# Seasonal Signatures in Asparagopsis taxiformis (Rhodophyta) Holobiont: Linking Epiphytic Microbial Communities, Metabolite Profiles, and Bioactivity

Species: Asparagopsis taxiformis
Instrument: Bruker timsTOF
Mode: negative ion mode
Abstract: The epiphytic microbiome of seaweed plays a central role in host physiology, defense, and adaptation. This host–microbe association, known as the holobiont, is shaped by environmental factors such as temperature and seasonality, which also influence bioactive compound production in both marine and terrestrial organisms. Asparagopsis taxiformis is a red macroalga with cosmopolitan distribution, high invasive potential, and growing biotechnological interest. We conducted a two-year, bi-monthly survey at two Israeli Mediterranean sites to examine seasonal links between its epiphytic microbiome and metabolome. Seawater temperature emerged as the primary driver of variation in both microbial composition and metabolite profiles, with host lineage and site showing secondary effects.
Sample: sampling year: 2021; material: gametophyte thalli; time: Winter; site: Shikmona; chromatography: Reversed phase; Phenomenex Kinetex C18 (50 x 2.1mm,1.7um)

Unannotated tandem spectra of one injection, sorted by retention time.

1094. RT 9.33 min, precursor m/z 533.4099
strong (>30%): 473.385 474.388
medium (5-30%): 126.905 475.387
weak (<5%): 473.414

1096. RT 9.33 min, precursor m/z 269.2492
strong (>30%): 269.249

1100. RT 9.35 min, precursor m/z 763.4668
strong (>30%): 763.468
medium (5-30%): 126.904
weak (<5%): 761.498 163.096 227.198

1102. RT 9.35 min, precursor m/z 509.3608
strong (>30%): 126.904

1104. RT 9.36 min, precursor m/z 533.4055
strong (>30%): 473.386 474.388
medium (5-30%): 126.906 475.379 475.397

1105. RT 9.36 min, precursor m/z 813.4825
strong (>30%): 813.484
medium (5-30%): 255.235 178.986

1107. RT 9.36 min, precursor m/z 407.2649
strong (>30%): 389.256 407.266 390.255
medium (5-30%): 152.967

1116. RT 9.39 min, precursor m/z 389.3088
strong (>30%): 329.291

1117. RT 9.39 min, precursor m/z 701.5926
strong (>30%): 641.574 642.579
medium (5-30%): 312.294 643.576

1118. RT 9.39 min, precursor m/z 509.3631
strong (>30%): 126.904 363.183

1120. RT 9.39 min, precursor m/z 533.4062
strong (>30%): 473.386 126.905 474.385
medium (5-30%): 219.090 475.383 213.186 214.189
weak (<5%): 472.990

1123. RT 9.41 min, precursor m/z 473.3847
strong (>30%): 473.386
medium (5-30%): 378.841

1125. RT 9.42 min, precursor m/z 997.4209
strong (>30%): 997.417
medium (5-30%): 869.509 871.499 937.600

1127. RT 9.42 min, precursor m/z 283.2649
strong (>30%): 283.265 282.252

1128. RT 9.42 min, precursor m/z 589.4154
strong (>30%): 589.413 239.201 349.206 534.350
medium (5-30%): 112.986 281.251

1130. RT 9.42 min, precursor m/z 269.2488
strong (>30%): 269.248
weak (<5%): 269.211 268.054

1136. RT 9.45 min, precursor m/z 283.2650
strong (>30%): 283.264
medium (5-30%): 221.068

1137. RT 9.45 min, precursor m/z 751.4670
strong (>30%): 751.467

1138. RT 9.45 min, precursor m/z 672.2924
strong (>30%): 284.262
medium (5-30%): 282.283 304.997 611.322

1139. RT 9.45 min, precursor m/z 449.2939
strong (>30%): 363.186 433.265
medium (5-30%): 434.264 364.185 284.263

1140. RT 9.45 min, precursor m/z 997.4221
strong (>30%): 997.422
medium (5-30%): 126.907

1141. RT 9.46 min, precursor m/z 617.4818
strong (>30%): 363.185 601.450 602.458 531.371 617.475
medium (5-30%): 532.376 364.193

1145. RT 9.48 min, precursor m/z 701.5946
strong (>30%): 641.572 642.575
medium (5-30%): 643.573 312.289

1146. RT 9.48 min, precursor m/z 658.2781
strong (>30%): 284.262 113.024

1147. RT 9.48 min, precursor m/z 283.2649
strong (>30%): 283.263 282.254
medium (5-30%): 282.244

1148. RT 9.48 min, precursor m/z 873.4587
strong (>30%): 873.461
medium (5-30%): 465.335

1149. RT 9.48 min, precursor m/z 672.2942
strong (>30%): 284.258 448.250

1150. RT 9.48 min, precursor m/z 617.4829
strong (>30%): 531.372 363.185 601.449 602.437 364.190 532.376
medium (5-30%): 602.459 126.904 617.482

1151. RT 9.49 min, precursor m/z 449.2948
strong (>30%): 363.186 433.263
medium (5-30%): 143.052 364.188 369.278 389.257

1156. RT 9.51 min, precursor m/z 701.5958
strong (>30%): 641.573 642.575
medium (5-30%): 643.574 312.294

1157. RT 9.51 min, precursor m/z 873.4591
strong (>30%): 873.459
medium (5-30%): 228.204

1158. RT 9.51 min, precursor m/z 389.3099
strong (>30%): 329.290

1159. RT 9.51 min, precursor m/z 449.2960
strong (>30%): 363.183 433.263
medium (5-30%): 434.266 364.185

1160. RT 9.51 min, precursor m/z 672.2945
strong (>30%): 284.262 593.296 468.249 448.239 285.264

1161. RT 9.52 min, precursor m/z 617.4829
strong (>30%): 363.184 601.455 531.374 602.452 365.181 532.373 126.906
medium (5-30%): 617.488 284.262 364.183 533.375 468.235

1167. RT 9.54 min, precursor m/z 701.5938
strong (>30%): 641.573 642.576
medium (5-30%): 312.292 643.573 313.293
weak (<5%): 496.285

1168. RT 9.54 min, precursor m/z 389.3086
strong (>30%): 329.288 330.291

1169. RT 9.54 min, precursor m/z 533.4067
strong (>30%): 473.386 474.388
medium (5-30%): 126.905 475.384

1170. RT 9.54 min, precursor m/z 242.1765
strong (>30%): 225.149 242.179 181.161

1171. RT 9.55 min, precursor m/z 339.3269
strong (>30%): 339.328

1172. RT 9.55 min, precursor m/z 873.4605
strong (>30%): 873.459
medium (5-30%): 747.485

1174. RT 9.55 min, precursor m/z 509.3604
strong (>30%): 179.031

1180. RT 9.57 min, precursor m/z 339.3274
strong (>30%): 339.328
medium (5-30%): 295.264

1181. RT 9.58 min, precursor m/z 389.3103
strong (>30%): 329.287 330.298

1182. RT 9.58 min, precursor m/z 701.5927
strong (>30%): 641.573 642.576 312.292
medium (5-30%): 643.577
weak (<5%): 313.296 476.279

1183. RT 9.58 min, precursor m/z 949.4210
strong (>30%): 949.421
medium (5-30%): 821.510 126.905

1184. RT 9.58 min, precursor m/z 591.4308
strong (>30%): 591.432 349.206
medium (5-30%): 533.356 241.219 257.218 257.208 439.204 350.206

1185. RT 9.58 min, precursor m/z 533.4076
strong (>30%): 473.387
medium (5-30%): 474.389 475.388 126.905

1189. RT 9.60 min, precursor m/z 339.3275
strong (>30%): 339.327
weak (<5%): 295.266

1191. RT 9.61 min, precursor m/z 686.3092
strong (>30%): 641.576 642.574
medium (5-30%): 312.293 313.293 496.286

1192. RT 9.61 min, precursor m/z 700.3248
strong (>30%): 641.571 312.291 642.578
medium (5-30%): 313.297 476.276 496.278 456.266
weak (<5%): 516.289 497.283
